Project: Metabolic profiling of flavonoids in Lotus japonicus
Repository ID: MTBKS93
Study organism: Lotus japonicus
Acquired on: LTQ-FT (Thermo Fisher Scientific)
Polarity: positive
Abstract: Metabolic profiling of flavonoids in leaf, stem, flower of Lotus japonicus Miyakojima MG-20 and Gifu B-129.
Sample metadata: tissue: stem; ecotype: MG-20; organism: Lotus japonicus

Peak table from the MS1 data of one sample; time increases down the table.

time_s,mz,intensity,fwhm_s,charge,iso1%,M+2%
1369,595.144,1.5e4,9,-,-,-
1369,894.233,1.1e4,12,-,-,-
1369,552.207,1.0e4,13,-,-,-
1370,803.846,1.2e4,13,-,-,-
1370,441.201,1.1e4,15,-,-,-
1370,600.243,1.1e4,8,-,-,-
1370,553.707,1.1e4,15,-,-,-
1371,272.616,2.4e4,8,-,-,-
1371,542.715,2.3e4,24,-,-,-
1371,549.211,1.5e4,23,-,-,-
1371,541.153,1.5e4,6,-,-,-
1371,543.239,1.4e4,11,-,-,-
1371,536.197,1.3e4,6,-,-,-
1371,271.363,1.3e4,23,-,-,-
1372,271.112,2.4e4,23,-,-,-
1372,544.219,1.1e4,21,-,-,-
1373,425.146,1.0e4,18,-,-,-
1375,420.150,2.5e4,28,-,-,-
1375,424.148,1.2e4,23,-,-,-
1375,523.233,1.1e4,8,-,-,-
1375,275.105,1.1e4,22,-,-,-
1375,446.156,1.0e4,7,-,-,-
1375,550.700,8.9e3,25,-,-,-
1376,325.113,1.7e4,3,-,-,-
1376,680.769,1.3e4,7,2,76,-
1376,468.145,1.1e4,30,-,-,-
1376,672.767,1.1e4,21,-,-,-
1376,546.225,8.7e3,6,-,-,-
1377,307.081,1.4e4,4,-,-,-
1378,465.102,2.3e4,8,1,36,-
1378,685.302,1.7e4,10,-,-,-
1378,631.235,1.7e4,9,2,64,-
1378,394.606,1.3e4,6,2,39,-
1378,549.711,1.3e4,16,-,-,-
1378,627.155,1.0e4,6,-,-,-
1378,635.233,8.7e3,9,-,-,-
1379,811.189,3.8e4,9,1,39,-
1379,675.202,1.8e4,7,2,64,-
1379,500.675,1.5e4,10,-,-,-
1379,304.640,1.2e4,47,-,-,-
1379,411.657,1.0e4,9,-,-,-
1380,869.336,3.6e4,10,1,39,-
1380,492.689,2.0e4,11,2,41,-
1380,446.156,1.2e4,8,-,-,-
1380,394.605,1.1e4,9,2,45,-
1381,623.249,3.5e4,10,2,59,-
1381,707.284,2.2e4,12,-,-,-
1381,235.180,1.1e4,4,-,-,-
1381,441.201,1.0e4,5,-,-,-
1381,504.672,9.2e3,6,-,-,-
1383,249.206,1.7e4,4,-,-,-
1384,308.000,1.7e4,10,-,-,-
1384,607.202,1.2e4,12,-,-,-
1385,309.997,1.6e4,9,-,-,-
1386,818.981,1.4e4,98,-,-,-
1387,378.035,2.4e4,52,-,-,-
1387,260.113,1.8e4,10,-,-,-
1387,812.990,1.3e4,40,-,-,-
1388,376.038,2.4e4,12,-,-,-
1389,816.984,2.7e4,68,1,32,-
1389,814.987,2.5e4,64,-,-,-
1389,309.997,1.4e4,4,-,-,-
1392,356.191,1.3e4,5,-,-,-
1392,237.087,8.4e3,9,-,-,-
1393,361.147,1.2e4,10,-,-,-
1395,235.180,1.5e4,21,1,11,-
1395,356.191,1.1e4,5,-,-,-
1396,465.102,2.6e4,7,1,20,-
1396,249.206,1.5e4,29,1,15,-
1396,627.155,1.3e4,9,-,-,-
1397,394.604,2.0e4,8,2,42,-
1397,394.600,9.0e3,8,2,40,-
1400,271.188,1.7e4,31,-,-,-
1400,284.110,1.2e4,6,-,-,-
1402,465.208,1.1e4,12,-,-,-
1402,543.239,8.6e3,8,1,34,-
1405,588.266,1.3e4,8,1,25,-
1406,308.000,1.6e4,24,-,-,-
1406,416.146,1.6e4,5,-,-,-
1406,309.997,1.5e4,19,-,-,-
1407,260.113,1.4e4,8,-,-,-
1407,1118.721,1.1e4,103,-,-,-
1408,815.990,8.8e3,58,-,-,-
1409,413.144,2.1e4,8,2,41,-
1409,205.598,1.5e4,9,2,15,-
1410,416.147,2.7e4,9,1,17,18
1410,609.726,2.2e4,8,2,61,-
1410,394.171,1.6e4,11,1,19,-
1410,617.712,1.4e4,6,2,46,-
1410,432.126,1.3e4,10,1,16,-
1410,208.076,1.2e4,10,2,13,-
1410,806.307,9.8e3,7,-,-,-
1411,411.191,3.1e4,10,1,18,15
1411,804.360,1.5e4,7,1,36,-
1411,205.599,1.3e4,9,2,14,-
1411,831.298,1.1e4,7,1,29,-
1411,840.245,1.0e4,8,1,59,-
1411,495.113,9.8e3,7,-,-,-
1412,235.180,1.7e4,11,-,-,-
1412,308.000,1.7e4,25,-,-,-
